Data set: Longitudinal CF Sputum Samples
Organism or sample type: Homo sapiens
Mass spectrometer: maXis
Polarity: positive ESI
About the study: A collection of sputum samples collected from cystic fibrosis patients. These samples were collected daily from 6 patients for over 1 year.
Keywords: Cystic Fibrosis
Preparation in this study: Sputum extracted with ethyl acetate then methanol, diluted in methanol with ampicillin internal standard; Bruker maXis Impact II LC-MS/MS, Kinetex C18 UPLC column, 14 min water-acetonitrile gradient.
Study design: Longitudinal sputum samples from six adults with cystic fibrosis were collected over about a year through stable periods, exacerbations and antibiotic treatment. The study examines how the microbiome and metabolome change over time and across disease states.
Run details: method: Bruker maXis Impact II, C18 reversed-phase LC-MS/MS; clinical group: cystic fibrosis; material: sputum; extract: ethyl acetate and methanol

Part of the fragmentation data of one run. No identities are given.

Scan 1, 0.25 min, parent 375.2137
83.043 319
98.088 76
113.047 54
115.062 76
116.059 226
116.096 553
156.121 42
158.100 999
159.102 93
186.125 163

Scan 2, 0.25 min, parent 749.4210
116.095 105
158.100 299
573.339 182
574.344 62
591.345 999
592.348 369
593.347 77
749.421 792

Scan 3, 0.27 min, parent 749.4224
116.095 173
158.099 424
398.239 46
573.339 224
574.344 64
591.346 999
592.348 354
593.352 87
749.421 722

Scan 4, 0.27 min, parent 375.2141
83.043 283
98.088 123
116.060 280
116.095 209
129.088 71
134.003 115
134.990 90
158.099 999
177.040 80
220.040 116

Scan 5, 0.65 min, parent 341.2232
110.074 999
113.074 126
129.106 132
185.129 159
236.177 106
274.211 137
276.167 137
280.167 283
284.195 94
315.203 107

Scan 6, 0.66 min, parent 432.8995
110.073 275
129.104 516
141.104 323
147.114 251
203.104 999
231.099 479
244.166 410
325.186 288
358.209 273
396.219 266

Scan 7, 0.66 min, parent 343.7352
110.075 999
111.076 108
129.104 191
157.134 83
185.128 100
228.208 79
229.153 101
236.176 84
280.166 228
297.191 108

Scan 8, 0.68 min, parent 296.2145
98.102 238
116.074 368
120.083 999
129.107 303
136.076 255
147.113 196
158.120 569
166.092 200
173.130 195
296.216 247

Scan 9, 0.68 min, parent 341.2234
110.074 999
129.105 297
130.088 113
185.130 193
236.178 146
274.210 128
276.172 102
280.165 317
281.169 90
315.203 94

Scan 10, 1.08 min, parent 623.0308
186.021 227
213.087 175
252.075 171
333.007 164
415.981 229
439.953 171
455.982 277
477.991 999
478.986 296
540.003 753

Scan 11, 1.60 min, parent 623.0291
187.055 273
310.016 239
331.955 363
430.503 339
455.980 336
477.989 963
540.013 626
558.021 487
558.084 244
623.036 999

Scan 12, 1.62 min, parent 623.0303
125.955 281
309.960 276
393.966 253
395.033 289
415.973 261
455.993 488
475.993 413
540.005 880
558.006 346
623.033 999

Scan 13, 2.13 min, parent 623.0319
115.051 272
289.974 236
475.994 301
476.030 221
540.006 695
540.053 255
558.041 280
602.394 266
618.687 259
623.027 999

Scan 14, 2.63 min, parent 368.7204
116.078 84
129.105 999
130.109 124
141.108 94
199.111 96
209.131 85
212.137 89
225.126 85
226.156 585
244.162 149

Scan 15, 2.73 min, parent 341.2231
84.084 116
86.102 91
110.073 999
129.105 169
185.125 125
224.138 90
236.174 179
276.171 101
280.165 273
297.189 101

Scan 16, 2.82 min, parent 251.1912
84.084 859
129.105 999
147.113 165
152.142 117
166.987 119
185.104 84
195.113 91
197.164 217
214.193 81
225.162 81

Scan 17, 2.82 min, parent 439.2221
110.074 343
140.072 196
143.118 403
215.139 480
227.094 203
267.108 216
331.170 203
354.170 999
396.142 213
424.144 201

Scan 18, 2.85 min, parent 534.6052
129.108 313
175.071 195
187.068 163
187.106 193
203.103 999
211.144 144
231.096 647
442.237 393
464.714 150
507.257 167

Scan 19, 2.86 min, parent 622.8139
203.102 999
231.101 314
244.129 215
288.119 195
456.215 182
458.188 185
573.753 183
603.278 195
619.295 216
621.305 213

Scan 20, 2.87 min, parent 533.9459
129.106 255
185.098 174
203.106 999
211.141 266
231.099 490
302.134 236
325.184 176
326.193 210
385.160 200
439.227 178

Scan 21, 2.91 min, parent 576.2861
234.144 49
320.170 50
321.180 69
348.165 230
349.170 101
470.268 43
471.239 83
484.240 44
574.265 44
576.286 999

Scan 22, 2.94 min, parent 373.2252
84.085 455
86.099 258
129.104 999
156.099 274
173.129 294
201.124 909
229.154 326
240.136 495
258.147 294
260.197 325

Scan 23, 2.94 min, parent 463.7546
102.057 208
129.102 244
136.077 157
157.060 191
186.124 203
201.125 268
203.107 151
215.140 999
216.147 161
228.133 176

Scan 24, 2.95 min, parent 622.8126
203.103 999
204.097 115
231.097 81
332.152 83
416.193 112
442.163 83
456.714 81
507.271 139
507.766 131
619.309 87

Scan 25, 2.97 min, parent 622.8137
203.103 999
217.081 77
244.134 82
435.185 74
456.206 88
464.727 89
465.225 75
507.260 110
507.776 78
593.963 80

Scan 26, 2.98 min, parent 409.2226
129.105 999
130.069 253
130.099 243
132.081 235
136.077 230
159.092 698
170.062 894
201.123 782
258.146 283
386.179 290

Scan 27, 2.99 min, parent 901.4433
173.088 104
399.882 119
405.244 100
496.223 109
550.475 95
603.857 105
741.872 109
820.082 96
885.806 95
901.442 999

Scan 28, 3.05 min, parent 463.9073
110.074 428
129.104 283
136.078 214
201.124 210
215.138 999
216.140 181
354.172 220
378.148 215
454.237 270
455.233 174

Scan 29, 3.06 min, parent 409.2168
129.105 293
132.103 311
186.123 340
197.129 242
201.124 999
207.116 230
213.091 213
231.125 221
255.112 239
386.177 708

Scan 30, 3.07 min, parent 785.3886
129.102 119
550.182 115
558.319 133
611.245 132
669.282 183
670.279 221
770.044 162
780.423 126
783.329 223
785.390 999

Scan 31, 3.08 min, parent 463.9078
110.075 424
199.109 183
215.139 999
216.103 132
216.141 134
267.109 185
354.171 208
356.147 184
424.145 146
454.239 308

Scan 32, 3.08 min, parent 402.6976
86.100 260
110.075 999
120.082 646
129.104 355
143.120 405
233.150 223
239.112 206
267.110 420
290.163 230
306.118 262

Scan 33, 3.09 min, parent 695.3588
215.135 122
270.114 70
285.128 57
481.212 127
588.290 119
589.295 72
678.280 61
689.995 73
693.334 70
695.356 999

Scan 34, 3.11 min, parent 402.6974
110.073 449
120.084 999
143.124 461
166.086 262
171.116 287
233.149 280
239.114 245
267.110 329
290.160 197
308.169 331

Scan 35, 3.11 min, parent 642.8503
129.104 388
133.065 213
215.140 163
217.120 152
372.144 136
414.228 128
524.278 150
628.329 126
641.349 143
642.848 999

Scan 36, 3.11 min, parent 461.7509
129.107 469
182.081 374
201.126 478
215.139 879
216.098 320
229.119 411
356.144 521
357.225 290
459.309 439
461.752 999

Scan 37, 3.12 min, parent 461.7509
86.100 375
102.059 333
110.075 383
129.104 420
136.077 492
182.081 425
201.127 430
215.139 797
314.673 370
461.754 999

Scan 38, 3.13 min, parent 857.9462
189.111 60
512.588 70
740.369 60
816.209 62
854.880 84
855.472 70
855.892 72
856.378 73
856.433 74
857.942 999

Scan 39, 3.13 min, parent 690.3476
157.135 114
185.090 102
185.129 211
233.095 149
251.105 242
268.131 102
417.176 112
435.189 999
436.195 138
506.231 122

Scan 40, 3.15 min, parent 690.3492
189.088 130
229.155 119
251.104 173
256.167 150
268.131 205
417.182 119
435.192 999
436.195 294
506.227 262
690.347 119

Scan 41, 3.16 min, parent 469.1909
120.083 637
129.105 999
130.066 581
136.077 386
159.094 508
199.088 336
258.143 356
265.153 306
273.136 684
452.158 380

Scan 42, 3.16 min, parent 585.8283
129.103 634
136.077 386
215.139 225
219.138 189
230.112 172
247.141 391
274.152 232
301.114 178
476.767 240
585.829 999

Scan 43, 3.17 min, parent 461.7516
136.078 510
165.056 335
182.082 544
201.125 747
299.705 270
314.673 359
357.216 478
357.721 239
438.748 212
461.750 999

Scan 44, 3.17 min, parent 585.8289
129.105 340
215.140 214
247.145 144
292.164 227
463.270 184
476.768 158
526.292 216
540.303 137
548.294 133
585.827 999

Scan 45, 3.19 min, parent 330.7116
84.085 452
86.101 601
112.090 398
120.084 395
121.086 333
136.076 999
149.061 424
174.135 354
201.121 311
285.201 532

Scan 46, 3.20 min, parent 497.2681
136.082 608
201.122 926
225.125 545
229.151 835
249.141 587
358.702 550
399.235 644
410.712 592
438.750 728
497.271 999

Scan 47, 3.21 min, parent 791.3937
129.104 87
286.172 254
357.208 268
399.170 175
435.191 999
436.187 192
437.190 131
506.223 281
642.346 119
791.393 308

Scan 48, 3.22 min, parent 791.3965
233.095 110
251.105 124
286.174 140
357.215 127
417.179 94
435.190 999
436.189 267
437.192 107
506.234 256
791.391 369

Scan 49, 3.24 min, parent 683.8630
129.105 46
230.117 49
259.084 55
483.213 45
618.309 43
674.380 79
675.352 44
680.836 56
682.346 43
683.862 999

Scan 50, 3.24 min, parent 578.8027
133.062 356
136.079 331
166.087 394
185.164 447
201.122 293
213.161 327
217.083 505
234.108 686
277.116 570
578.801 999

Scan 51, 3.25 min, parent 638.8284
215.137 441
382.205 426
400.215 755
414.230 875
464.255 488
481.277 390
493.202 403
535.283 490
552.311 371
638.827 999

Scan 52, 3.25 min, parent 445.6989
120.084 999
136.077 605
159.093 971
165.057 413
170.062 319
184.072 344
202.083 313
215.140 373
239.115 314
324.145 470

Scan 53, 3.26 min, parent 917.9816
215.137 610
316.184 389
413.163 779
431.173 999
694.376 502
694.882 343
909.463 675
909.979 566
910.477 521
915.408 401

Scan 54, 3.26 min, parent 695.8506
215.139 340
216.097 238
244.093 999
357.177 929
358.179 223
514.259 343
574.302 210
613.332 322
674.849 291
695.849 933

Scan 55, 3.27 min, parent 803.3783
371.121 243
415.251 587
472.276 336
555.203 346
573.212 365
640.290 252
668.290 679
686.299 541
687.309 230
803.376 999

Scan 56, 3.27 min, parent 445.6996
110.075 201
120.083 999
132.083 290
159.093 669
170.061 255
182.083 198
201.124 195
269.161 264
275.126 306
324.149 265

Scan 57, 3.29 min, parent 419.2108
84.083 381
114.059 369
120.083 908
143.119 634
166.087 347
171.113 390
187.145 875
199.182 460
270.184 347
284.125 999

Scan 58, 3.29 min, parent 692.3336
215.138 999
244.091 377
245.073 236
284.125 230
342.130 532
360.147 208
383.228 271
413.167 387
414.169 208
571.265 215

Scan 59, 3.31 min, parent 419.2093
86.100 385
120.084 999
129.103 370
143.120 395
166.088 484
171.114 299
187.143 759
215.139 353
249.128 278
284.123 277

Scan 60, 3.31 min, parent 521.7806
136.078 999
201.121 267
219.133 270
233.130 338
277.121 305
398.719 753
399.215 285
440.252 260
448.252 352
521.784 594
